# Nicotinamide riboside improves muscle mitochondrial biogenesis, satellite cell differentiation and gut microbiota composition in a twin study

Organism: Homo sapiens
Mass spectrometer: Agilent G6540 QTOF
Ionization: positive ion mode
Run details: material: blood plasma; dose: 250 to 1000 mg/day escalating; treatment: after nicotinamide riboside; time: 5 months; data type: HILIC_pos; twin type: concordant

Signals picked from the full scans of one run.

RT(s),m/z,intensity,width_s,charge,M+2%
533,377.323,4.6e2,5,-,-
533,243.287,4.5e2,3,-,-
533,212.147,4.3e2,12,-,-
533,428.340,4.0e2,10,-,-
534,413.265,5.2e2,21,-,-
535,336.323,7.3e2,57,-,-
535,340.349,4.7e2,14,-,-
535,255.943,4.9e2,9,-,-
536,142.097,8.3e2,5,-,-
536,271.915,4.5e2,20,-,-
537,244.191,7.9e2,18,-,-
537,366.371,5.6e2,6,-,-
537,600.471,4.8e2,12,-,-
537,322.285,4.6e2,26,-,-
538,227.173,5.5e2,7,-,-
538,380.337,6.0e2,25,-,-
538,556.441,5.9e2,21,-,-
538,226.158,5.0e2,13,-,-
539,111.056,5.3e2,13,-,-
539,394.353,1.1e3,31,-,-
539,413.265,6.1e2,4,-,-
539,257.222,3.7e2,11,-,-
540,468.387,5.7e2,9,-,-
540,226.178,4.7e2,10,-,-
540,538.538,4.4e2,23,-,-
541,203.064,6.0e2,13,-,-
541,143.118,5.8e2,5,-,-
542,377.322,4.2e2,4,-,-
542,59.059,4.0e2,4,-,-
542,527.435,3.9e2,9,-,-
543,136.931,4.8e2,16,-,-
543,146.073,4.1e2,6,-,-
543,261.962,4.0e2,5,-,-
544,358.367,4.4e2,14,-,-
544,316.319,4.4e2,7,-,-
544,428.383,3.8e2,7,-,-
545,226.182,5.5e2,7,-,-
545,135.054,4.8e2,6,-,-
546,350.326,7.0e2,22,-,-
546,340.353,4.6e2,7,-,-
546,600.467,3.8e2,9,-,-
546,235.000,9.1e2,20,-,-
546,212.144,5.8e2,12,-,-
547,199.132,6.3e2,17,-,-
547,114.055,5.7e2,2,-,-
547,358.093,4.2e2,5,-,-
547,565.565,3.7e2,7,-,-
547,227.176,6.1e2,18,-,-
547,129.102,5.1e2,23,-,-
548,124.039,5.1e2,9,-,-
549,419.316,3.7e2,20,-,-
550,537.539,7.5e2,12,-,-
550,468.390,7.2e2,16,-,-
550,284.292,4.6e2,2,-,-
551,408.367,7.5e2,30,-,-
551,372.271,4.4e2,4,-,-
552,112.039,6.5e2,6,-,-
552,103.050,4.7e2,24,-,-
552,395.356,4.2e2,15,-,-
552,212.145,5.9e2,13,-,-
552,235.094,4.6e2,16,-,-
552,181.170,4.3e2,5,-,-
553,428.343,4.9e2,5,-,-
553,272.232,4.3e2,4,-,-
554,157.132,4.0e2,8,-,-
554,325.201,6.0e2,5,-,-
554,565.569,4.4e2,13,-,-
555,226.160,5.7e2,6,-,-
555,226.178,4.0e2,6,-,-
556,708.504,5.6e2,6,-,-
557,435.323,1.3e3,10,-,-
557,380.338,5.7e2,16,-,-
557,210.161,5.3e2,9,-,-
557,151.035,5.2e2,4,-,-
557,239.081,5.2e2,20,-,-
557,428.335,4.7e2,9,-,-
557,243.287,3.9e2,17,-,-
558,312.362,5.7e2,32,-,-
558,152.948,4.0e2,6,-,-
559,424.364,5.6e2,18,-,-
559,310.313,5.5e2,6,-,-
559,226.158,5.0e2,4,-,-
560,111.055,4.6e2,7,-,-
560,165.112,6.3e2,10,-,-
560,538.539,3.8e2,9,-,-
561,366.373,4.8e2,6,-,-
561,614.484,4.4e2,15,-,-
561,211.002,4.4e2,5,-,-
561,439.380,4.0e2,12,-,-
561,177.958,6.8e2,11,-,-
561,237.231,4.6e2,7,-,-
563,229.200,5.9e2,19,-,-
563,540.446,5.2e2,24,-,-
563,496.421,5.1e2,9,-,-
563,235.092,6.0e2,6,-,-
563,384.404,5.1e2,24,-,-
563,364.342,4.1e2,5,-,-
563,385.349,4.0e2,4,-,-
563,325.200,3.9e2,9,-,-
564,139.049,5.2e2,18,-,-
